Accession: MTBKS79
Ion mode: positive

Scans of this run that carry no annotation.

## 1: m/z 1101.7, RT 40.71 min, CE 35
Mass       INTENSITY
339.2      5
485.3      19
486.2      7
607.3      7
647.3      31
665.3      100
891.5      7
970.5      6
1043.4     14
1083.7     33

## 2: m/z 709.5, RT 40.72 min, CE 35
Mass       INTENSITY
597.4      100
611.4      4

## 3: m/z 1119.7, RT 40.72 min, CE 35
Mass       INTENSITY
381.0      18
454.2      27
602.3      28
676.3      24
715.6      19
781.1      70
811.1      100
828.7      31
962.4      43
1075.6     38

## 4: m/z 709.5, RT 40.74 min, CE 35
Mass       INTENSITY
597.4      100
611.5      4
691.5      7

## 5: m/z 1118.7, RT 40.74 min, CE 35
Mass       INTENSITY
521.0      45
649.8      14
654.5      30
756.9      100
989.0      16
1008.8     80
1041.8     20
1047.6     22
1088.9     68

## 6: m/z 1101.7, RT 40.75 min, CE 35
Mass       INTENSITY
339.2      5
485.3      19
486.3      7
607.3      10
647.3      32
665.3      100
891.4      8
892.4      5
1043.4     16
1083.6     29

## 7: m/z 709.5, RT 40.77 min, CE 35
Mass       INTENSITY
579.4      4
597.4      100
611.4      9
691.3      6

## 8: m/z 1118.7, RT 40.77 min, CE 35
Mass       INTENSITY
663.2      44
682.5      52
688.5      20
763.6      74
782.0      15
1100.7     100

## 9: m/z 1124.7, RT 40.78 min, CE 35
Mass       INTENSITY
994.6      5
995.6      6
1038.7     3
1065.6     62
1066.6     100
1096.7     3
1105.6     15
1106.6     26

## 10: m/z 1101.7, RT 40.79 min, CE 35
Mass       INTENSITY
485.3      18
486.2      7
607.3      9
647.3      28
665.4      100
891.4      7
892.3      7
970.5      6
1043.4     19
1083.5     27

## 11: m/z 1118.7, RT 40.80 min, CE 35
Mass       INTENSITY
469.6      46
737.3      35
775.3      60
962.6      63
1047.5     63
1072.1     28
1076.1     67
1091.5     100
1100.5     30
1118.7     41

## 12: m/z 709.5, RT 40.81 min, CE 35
Mass       INTENSITY
596.8      6
597.5      100
691.3      4

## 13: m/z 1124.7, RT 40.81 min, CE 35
Mass       INTENSITY
994.5      6
995.5      7
1038.8     4
1065.7     71
1066.7     100
1096.8     3
1105.6     15
1106.6     25

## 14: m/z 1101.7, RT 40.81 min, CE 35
Mass       INTENSITY
485.3      25
486.2      7
504.4      6
607.3      9
647.3      33
665.2      100
891.3      10
970.4      6
1043.4     16
1083.6     33

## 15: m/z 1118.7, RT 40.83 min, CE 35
Mass       INTENSITY
668.5      29
682.5      66
706.3      37
777.1      17
784.3      100
794.5      14
877.5      15
1031.5     75
1091.5     21

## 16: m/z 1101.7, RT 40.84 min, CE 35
Mass       INTENSITY
485.2      18
486.3      8
607.3      11
647.2      34
665.3      100
891.4      7
892.4      9
970.4      7
1043.6     14
1083.7     31

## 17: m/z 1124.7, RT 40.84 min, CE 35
Mass       INTENSITY
994.6      7
995.6      6
1037.7     3
1038.6     3
1065.7     90
1066.6     100
1096.6     4
1105.6     19
1106.6     23

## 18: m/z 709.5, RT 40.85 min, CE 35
Mass       INTENSITY
317.3      4
596.9      20
597.6      100
611.4      8
691.2      6

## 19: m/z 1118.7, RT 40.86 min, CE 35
Mass       INTENSITY
543.9      48
575.8      84
602.5      47
764.6      100
833.3      36
1075.9     34

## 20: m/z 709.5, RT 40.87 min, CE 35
Mass       INTENSITY
596.1      5
597.4      100
611.4      4

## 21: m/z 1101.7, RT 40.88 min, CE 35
Mass       INTENSITY
485.2      17
486.3      7
504.2      4
607.3      8
632.2      5
647.3      29
665.2      100
891.4      6
1043.5     17
1083.6     33

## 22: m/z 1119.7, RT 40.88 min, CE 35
Mass       INTENSITY
485.4      25
647.4      26
777.4      70
863.7      100
877.7      25
1009.5     23
1061.4     25
1075.8     19
1091.3     70
1092.0     36

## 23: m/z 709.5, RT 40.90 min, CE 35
Mass       INTENSITY
597.4      100

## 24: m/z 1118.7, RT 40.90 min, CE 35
Mass       INTENSITY
491.1      78
502.9      33
757.2      100
780.5      50
877.8      13
948.6      73
956.5      70
1075.9     50
1091.2     63
1100.2     17

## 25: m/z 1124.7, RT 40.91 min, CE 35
Mass       INTENSITY
994.6      5
995.7      7
1038.7     4
1065.6     63
1066.6     100
1096.6     4
1105.7     15
1106.7     24

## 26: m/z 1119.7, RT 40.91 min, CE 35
Mass       INTENSITY
522.2      42
668.5      44
700.7      32
722.4      61
810.9      24
833.6      31
876.8      41
877.8      39
988.5      33
1092.6     100

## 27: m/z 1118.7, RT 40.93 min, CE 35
Mass       INTENSITY
459.2      9
563.3      39
583.4      22
816.7      37
877.6      28
931.0      10
962.4      100
1086.7     16
1091.5     42

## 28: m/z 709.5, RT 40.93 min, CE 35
Mass       INTENSITY
579.3      4
597.5      100
611.5      4

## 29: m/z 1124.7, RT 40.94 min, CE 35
Mass       INTENSITY
994.6      8
995.7      5
1037.6     3
1038.7     3
1065.6     100
1066.6     85
1095.6     3
1105.7     21
1106.6     22

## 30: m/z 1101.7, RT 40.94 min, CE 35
Mass       INTENSITY
339.1      7
485.2      16
486.2      7
607.2      7
647.3      26
665.3      100
891.4      9
892.4      7
1043.4     17
1083.6     30

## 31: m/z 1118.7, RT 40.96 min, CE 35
Mass       INTENSITY
572.5      22
629.7      100
694.3      21
819.9      82
865.6      25
876.3      25
908.3      21
980.6      25
996.7      37
1082.2     21

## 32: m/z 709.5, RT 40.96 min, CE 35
Mass       INTENSITY
453.3      3
597.5      100
691.5      3

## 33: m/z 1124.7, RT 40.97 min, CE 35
Mass       INTENSITY
994.5      7
995.6      8
1037.7     3
1038.6     3
1065.6     98
1066.6     100
1095.7     4
1096.6     3
1105.7     24
1106.6     23

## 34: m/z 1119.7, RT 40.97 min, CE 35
Mass       INTENSITY
436.3      19
595.2      31
719.9      19
914.9      88
949.9      47
992.6      35
1060.9     50
1075.9     20
1091.7     100
1101.2     23

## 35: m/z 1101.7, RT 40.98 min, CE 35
Mass       INTENSITY
339.1      7
485.2      12
486.2      6
607.3      10
647.3      27
665.3      100
892.4      5
970.5      5
1043.4     15
1083.7     27

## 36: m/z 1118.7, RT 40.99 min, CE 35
Mass       INTENSITY
524.5      58
776.2      47
890.6      25
895.4      27
907.9      100
986.3      56
994.5      37
1008.6     41
1063.0     44
1092.0     30

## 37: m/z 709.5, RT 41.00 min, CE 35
Mass       INTENSITY
596.4      10
597.5      100
611.5      5
691.5      6

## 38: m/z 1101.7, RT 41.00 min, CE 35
Mass       INTENSITY
485.3      18
486.2      8
504.3      4
607.2      12
647.2      30
665.2      100
891.4      6
970.6      6
1043.5     19
1083.7     31

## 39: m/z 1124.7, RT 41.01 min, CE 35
Mass       INTENSITY
994.6      6
995.6      6
1038.7     5
1065.7     72
1066.6     100
1096.5     3
1105.7     14
1106.6     27

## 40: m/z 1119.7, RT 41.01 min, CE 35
Mass       INTENSITY
607.5      99
657.8      55
725.8      38
783.6      52
795.5      42
890.0      99
906.6      37
1062.1     100
1075.7     52
1093.0     49

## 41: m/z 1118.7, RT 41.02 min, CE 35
Mass       INTENSITY
602.6      48
680.1      27
690.3      35
719.4      32
799.4      40
876.3      70
963.0      71
1089.8     25
1091.5     61
1092.3     100

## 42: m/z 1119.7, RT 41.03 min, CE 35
Mass       INTENSITY
475.5      33
615.9      79
694.4      45
745.8      55
746.6      36
756.4      100
810.9      85
980.5      49
1009.8     61
1075.5     72

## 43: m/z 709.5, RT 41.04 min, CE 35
Mass       INTENSITY
596.9      11
597.6      100
611.5      4

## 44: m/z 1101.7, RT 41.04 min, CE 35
Mass       INTENSITY
485.3      14
486.3      8
607.4      8
647.3      28
665.2      100
891.4      9
892.4      6
970.6      7
1043.4     22
1083.5     30

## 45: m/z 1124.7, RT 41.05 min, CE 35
Mass       INTENSITY
994.6      6
995.6      6
1037.7     4
1038.6     5
1065.7     100
1066.6     100
1095.5     3
1096.7     4
1105.6     22
1106.6     25

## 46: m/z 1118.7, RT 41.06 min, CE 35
Mass       INTENSITY
739.6      100
835.4      9
852.5      7
947.8      19
961.0      35
1005.5     11
1008.2     61
1082.4     21
1090.8     38
1091.6     44

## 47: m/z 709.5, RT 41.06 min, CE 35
Mass       INTENSITY
597.5      100
611.6      5

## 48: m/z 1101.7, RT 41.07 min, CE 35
Mass       INTENSITY
485.3      19
486.3      7
607.4      9
647.4      34
665.2      100
891.4      8
892.4      9
970.4      6
1043.5     19
1083.5     32

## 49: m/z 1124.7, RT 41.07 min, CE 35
Mass       INTENSITY
994.6      5
995.6      6
1038.6     4
1065.7     72
1066.7     100
1095.6     3
1096.7     3
1105.6     15
1106.6     25

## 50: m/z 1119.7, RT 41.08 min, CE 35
Mass       INTENSITY
542.4      64
621.7      65
763.8      84
1005.8     92
1008.5     80
1009.9     53
1089.5     70
1091.7     100
1092.5     47
1120.1     72

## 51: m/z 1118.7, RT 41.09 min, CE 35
Mass       INTENSITY
608.5      29
624.5      35
649.5      20
706.8      34
876.5      52
936.7      100
1101.3     73

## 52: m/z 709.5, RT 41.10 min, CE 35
Mass       INTENSITY
597.5      100
691.4      5

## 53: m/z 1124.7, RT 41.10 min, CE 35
Mass       INTENSITY
994.6      4
995.6      7
1065.7     66
1066.6     100
1096.7     3
1105.7     14
1106.6     24

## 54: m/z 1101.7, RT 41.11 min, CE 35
Mass       INTENSITY
485.3      18
486.3      9
607.3      9
647.3      31
665.2      100
891.5      6
892.4      8
970.4      7
1043.3     18
1083.6     31

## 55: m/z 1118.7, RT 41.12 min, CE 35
Mass       INTENSITY
524.2      47
619.4      35
665.7      32
729.4      64
756.4      62
909.1      33
930.7      34
1009.0     100
1076.0     69
1091.9     60

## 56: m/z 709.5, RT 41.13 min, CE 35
Mass       INTENSITY
597.4      100
611.4      4

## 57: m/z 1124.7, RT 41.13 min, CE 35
Mass       INTENSITY
994.6      4
995.6      7
1038.7     3
1065.7     47
1066.6     100
1096.7     4
1105.6     11
1106.6     25

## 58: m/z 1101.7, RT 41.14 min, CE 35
Mass       INTENSITY
339.3      5
485.3      20
486.3      8
607.3      9
647.3      25
665.2      100
891.5      9
892.3      5
1043.4     17
1083.6     27

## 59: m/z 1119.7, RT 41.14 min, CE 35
Mass       INTENSITY
732.7      33
779.6      44
782.7      47
809.6      49
810.8      100
817.7      34
863.5      52
875.7      29
950.0      71
1091.7     82

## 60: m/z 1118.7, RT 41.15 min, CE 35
Mass       INTENSITY
347.4      51
682.0      32
779.8      20
797.3      41
877.7      29
918.5      17
989.0      21
991.0      18
1008.6     18
1091.2     100

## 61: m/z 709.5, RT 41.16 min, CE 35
Mass       INTENSITY
579.3      4
596.3      4
597.5      100

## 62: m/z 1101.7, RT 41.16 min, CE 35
Mass       INTENSITY
339.4      5
485.3      21
486.3      9
607.3      10
647.3      28
665.2      100
891.5      7
892.5      7
1043.4     15
1083.5     27

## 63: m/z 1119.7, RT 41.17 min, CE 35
Mass       INTENSITY
485.7      58
795.6      59
858.8      100
876.8      24
877.4      23
879.9      35
887.7      20
907.3      20
911.7      16
1092.5     60

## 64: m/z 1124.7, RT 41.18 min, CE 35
Mass       INTENSITY
995.6      7
1065.6     51
1066.6     100
1105.6     11
1106.6     24

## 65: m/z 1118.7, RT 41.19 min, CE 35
Mass       INTENSITY
515.3      29
615.4      34
834.0      37
876.8      50
962.5      90
971.4      47
972.4      100
1023.7     23

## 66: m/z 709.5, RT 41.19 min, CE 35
Mass       INTENSITY
596.7      5
597.4      100
611.5      5
691.3      5

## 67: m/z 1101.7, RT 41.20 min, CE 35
Mass       INTENSITY
339.2      4
485.3      18
486.3      7
607.4      11
647.4      27
665.3      100
891.3      7
892.4      8
1043.3     20
1083.6     28

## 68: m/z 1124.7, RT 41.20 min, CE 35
Mass       INTENSITY
994.5      5
995.6      7
1038.6     3
1065.6     58
1066.6     100
1096.7     4
1105.8     14
1106.7     23

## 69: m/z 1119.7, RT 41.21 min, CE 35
Mass       INTENSITY
544.2      40
795.1      93
796.5      41
864.8      73
910.6      50
1061.1     100
1075.4     48
1076.1     87
1102.3     43
1103.8     66

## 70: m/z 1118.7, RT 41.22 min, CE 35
Mass       INTENSITY
779.7      71
917.9      55
1100.8     100

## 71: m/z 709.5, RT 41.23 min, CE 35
Mass       INTENSITY
541.4      3
579.5      5
597.4      100
691.5      7

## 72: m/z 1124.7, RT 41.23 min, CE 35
Mass       INTENSITY
994.6      4
995.6      8
1038.6     4
1065.6     62
1066.7     100
1096.6     3
1105.6     14
1106.6     25

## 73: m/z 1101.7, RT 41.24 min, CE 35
Mass       INTENSITY
485.3      21
486.2      6
607.3      7
647.3      26
665.3      100
891.5      7
892.5      5
970.4      6
1043.4     17
1083.5     28

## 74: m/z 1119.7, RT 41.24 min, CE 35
Mass       INTENSITY
524.7      25
668.3      30
738.3      22
777.9      32
930.6      49
946.7      93
962.5      51
1007.7     17
1062.0     33
1091.1     100

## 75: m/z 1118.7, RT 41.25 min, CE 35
Mass       INTENSITY
692.0      57
877.5      40
908.1      36
1006.9     16
1023.6     100
1073.0     67

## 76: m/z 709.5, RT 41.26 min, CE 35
Mass       INTENSITY
597.4      100
691.3      6

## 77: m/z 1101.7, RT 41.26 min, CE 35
Mass       INTENSITY
485.2      16
486.3      8
607.2      10
647.3      28
665.3      100
891.5      7
970.4      6
988.6      6
1043.4     17
1083.6     29

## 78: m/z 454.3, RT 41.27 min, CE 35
Mass       INTENSITY
313.4      86
393.2      7
436.1      100

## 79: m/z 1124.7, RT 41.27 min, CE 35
Mass       INTENSITY
994.6      8
995.6      7
1038.8     3
1065.7     90
1066.6     100
1096.6     4
1105.7     21
1106.6     28

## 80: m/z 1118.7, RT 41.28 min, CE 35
Mass       INTENSITY
544.0      19
736.8      64
866.7      78
918.4      88
936.5      18
962.9      70
1058.8     39
1091.8     100

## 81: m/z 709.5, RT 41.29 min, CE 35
Mass       INTENSITY
561.5      4
596.9      15
597.5      100
611.5      5
691.4      6

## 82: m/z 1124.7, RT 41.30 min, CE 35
Mass       INTENSITY
994.6      5
995.7      6
1038.6     4
1065.6     62
1066.6     100
1096.7     5
1105.7     13
1106.7     25

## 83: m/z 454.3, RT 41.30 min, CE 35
Mass       INTENSITY
282.4      3
313.4      91
393.1      6
436.1      100

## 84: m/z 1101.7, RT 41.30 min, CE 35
Mass       INTENSITY
339.2      6
485.3      19
486.2      7
607.3      12
647.2      28
665.3      100
891.4      10
892.4      8
1043.5     13
1083.6     29

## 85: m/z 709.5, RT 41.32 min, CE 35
Mass       INTENSITY
523.4      3
597.4      100
611.5      4

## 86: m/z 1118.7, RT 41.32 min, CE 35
Mass       INTENSITY
524.5      14
534.4      61
602.6      16
647.8      27
780.2      50
876.5      19
879.7      44
962.8      9
1058.4     100
1100.4     7

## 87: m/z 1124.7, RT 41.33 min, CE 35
Mass       INTENSITY
994.6      8
995.7      7
1037.6     3
1038.7     3
1065.6     91
1066.6     100
1095.6     4
1096.7     4
1105.7     21
1106.7     23

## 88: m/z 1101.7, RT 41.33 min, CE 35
Mass       INTENSITY
485.3      18
486.3      6
504.2      6
607.3      10
647.3      29
665.3      100
891.5      7
892.3      6
1043.4     21
1083.5     33

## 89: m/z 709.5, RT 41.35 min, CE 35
Mass       INTENSITY
596.8      7
597.5      100
611.4      4

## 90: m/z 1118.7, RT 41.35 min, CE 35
Mass       INTENSITY
459.2      93
524.2      60
674.4      100
749.3      51
832.8      24
836.2      26
1074.3     24
1089.7     32
1091.6     85
1101.5     56

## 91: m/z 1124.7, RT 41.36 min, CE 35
Mass       INTENSITY
994.6      7
995.6      7
1037.6     3
1038.7     4
1065.6     100
1066.6     87
1095.7     3
1096.7     3
1105.7     20
1106.7     21

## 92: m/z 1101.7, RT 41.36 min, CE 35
Mass       INTENSITY
485.3      20
486.3      7
607.3      10
647.5      29
665.2      100
891.4      7
892.4      6
988.5      6
1043.5     19
1083.7     32

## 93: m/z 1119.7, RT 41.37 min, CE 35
Mass       INTENSITY
525.3      96
759.3      84
775.5      37
820.5      69
910.8      100
937.8      54
1009.8     29
1075.5     39
1091.4     97
1101.3     64

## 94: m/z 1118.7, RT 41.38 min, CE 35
Mass       INTENSITY
530.4      84
651.1      100
749.4      37
889.4      48
955.8      39
1008.7     37
1075.6     44
1091.5     36
1092.3     65
1100.8     69

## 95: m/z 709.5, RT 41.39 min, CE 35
Mass       INTENSITY
596.9      18
597.6      100
611.4      4

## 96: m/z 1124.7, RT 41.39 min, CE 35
Mass       INTENSITY
994.6      6
995.7      8
1038.6     4
1065.7     84
1066.6     100
1096.7     4
1105.6     19
1106.6     27

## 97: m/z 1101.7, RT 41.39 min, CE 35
Mass       INTENSITY
339.2      6
485.3      21
486.3      8
607.4      11
647.2      30
665.2      100
891.4      9
892.4      7
1043.4     21
1083.6     33

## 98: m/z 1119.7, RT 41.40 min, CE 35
Mass       INTENSITY
491.4      77
763.4      79
837.1      51
921.7      59
944.8      53
948.8      83
1061.5     51
1075.4     95
1091.6     100
1093.0     65

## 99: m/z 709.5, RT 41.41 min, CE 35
Mass       INTENSITY
596.5      12
597.6      100
611.4      5
691.4      5

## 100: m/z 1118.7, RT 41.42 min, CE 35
Mass       INTENSITY
486.1      56
576.8      57
648.3      34
778.5      80
837.5      95
1005.3     49
1013.7     84
1023.4     60
1039.2     100
1100.4     49
